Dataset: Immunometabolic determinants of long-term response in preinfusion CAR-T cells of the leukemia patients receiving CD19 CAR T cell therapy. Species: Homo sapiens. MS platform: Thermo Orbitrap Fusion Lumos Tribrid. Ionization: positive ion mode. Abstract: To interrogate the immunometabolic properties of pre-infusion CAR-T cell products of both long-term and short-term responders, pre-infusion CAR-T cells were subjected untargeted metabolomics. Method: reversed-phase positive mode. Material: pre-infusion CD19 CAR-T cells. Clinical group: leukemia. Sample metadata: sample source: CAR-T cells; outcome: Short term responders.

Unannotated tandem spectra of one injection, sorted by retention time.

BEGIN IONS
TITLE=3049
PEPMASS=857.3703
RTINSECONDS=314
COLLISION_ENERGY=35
260.1070 30
789.9783 28
790.4789 26
817.1967 52
817.3215 74
817.4460 64
817.5733 56
831.4510 21
853.1685 23
855.4756 28
855.5725 58
855.6746 46
855.7736 41
855.8700 32
857.3735 999
END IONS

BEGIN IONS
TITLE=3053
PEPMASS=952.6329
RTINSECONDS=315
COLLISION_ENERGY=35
260.1070 30
789.9791 16
913.5017 19
913.9014 19
933.6530 20
933.7961 18
933.9388 38
934.0820 21
934.2263 33
944.4052 15
944.5209 16
946.0787 15
946.5246 17
947.4131 26
947.5204 32
947.6309 23
947.9657 15
950.4119 28
950.5266 30
950.6362 48
950.7462 53
950.8577 44
950.9683 48
951.0842 31
952.6365 999
END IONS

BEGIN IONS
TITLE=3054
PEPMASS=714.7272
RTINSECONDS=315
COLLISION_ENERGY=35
260.1073 63
653.9603 101
654.0598 108
654.1610 118
654.2608 73
654.3624 55
661.4108 47
710.8957 44
713.0643 76
713.1478 90
714.7298 999
END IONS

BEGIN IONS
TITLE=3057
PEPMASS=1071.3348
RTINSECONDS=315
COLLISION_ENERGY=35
178.2788 26
178.2891 40
260.1071 35
909.5094 16
909.8449 20
910.1788 16
1064.3381 35
1064.5933 24
1065.9594 27
1069.0869 36
1069.2106 46
1069.3396 42
1069.4637 29
1069.5916 23
1069.7168 26
1071.3395 999
END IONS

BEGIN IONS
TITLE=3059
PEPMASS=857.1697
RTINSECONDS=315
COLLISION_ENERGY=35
260.1069 53
602.3484 40
725.9296 56
789.9765 46
790.4795 39
817.0698 61
817.1973 129
817.3225 138
817.4478 103
817.5728 74
851.5624 48
853.0672 85
854.0110 39
855.4796 42
855.5718 66
857.1735 999
END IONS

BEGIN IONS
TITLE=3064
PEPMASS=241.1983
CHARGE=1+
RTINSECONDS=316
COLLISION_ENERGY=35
55.0541 27
61.0103 20
75.0259 849
81.0697 17
93.0365 999
95.0853 40
115.0572 91
116.0524 23
119.0522 36
142.8920 19
171.1461 17
213.1671 73
229.2722 20
241.1984 416
END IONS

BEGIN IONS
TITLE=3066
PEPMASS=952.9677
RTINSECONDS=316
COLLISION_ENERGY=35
178.2797 48
178.2899 41
260.1071 71
726.4335 35
789.9800 34
909.8458 33
913.7020 41
933.9376 65
934.0809 39
945.9633 42
946.0779 46
946.4095 58
947.5201 52
950.4096 71
950.5199 83
950.6349 81
950.7486 116
950.8600 68
950.9726 49
951.0777 32
952.9688 999
END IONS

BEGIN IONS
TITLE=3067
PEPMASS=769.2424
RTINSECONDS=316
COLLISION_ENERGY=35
178.2834 165
260.1068 61
653.8747 45
678.3844 44
713.7275 50
713.8376 67
713.9517 49
714.0590 53
714.1722 64
714.2824 57
742.5800 46
767.4259 67
767.6956 104
769.2444 999
END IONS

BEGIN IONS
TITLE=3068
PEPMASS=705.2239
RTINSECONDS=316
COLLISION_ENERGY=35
260.1070 87
523.5012 61
642.4539 108
642.5533 88
642.6541 130
642.7551 94
642.8553 70
642.9566 87
643.0554 70
668.9064 62
700.5542 61
703.3892 66
703.5573 137
705.2255 999
END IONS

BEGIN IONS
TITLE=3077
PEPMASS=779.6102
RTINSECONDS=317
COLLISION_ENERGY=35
178.2843 97
260.1069 48
682.6341 51
725.9305 68
726.5080 46
726.6210 168
726.7313 62
726.8428 89
726.9525 90
775.4302 65
775.5195 57
777.8848 45
777.9768 48
778.0643 75
779.6122 999
END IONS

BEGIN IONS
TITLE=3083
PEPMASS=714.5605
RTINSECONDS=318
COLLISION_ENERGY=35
260.1071 91
653.9595 142
654.0598 184
654.1591 219
654.3610 59
654.4615 86
682.6359 60
708.7288 62
710.8923 95
710.9761 68
714.5626 999
END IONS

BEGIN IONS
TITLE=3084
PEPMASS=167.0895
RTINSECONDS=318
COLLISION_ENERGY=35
56.9647 92
79.0542 36
84.9596 824
91.0542 16
92.0575 14
93.0698 18
94.0732 34
95.0490 14
102.9703 131
104.0576 202
107.0856 16
109.0648 14
120.9809 28
121.0842 999
125.0711 10
125.9863 27
132.0525 19
143.9969 20
149.0454 11
149.0964 15
167.0897 28
END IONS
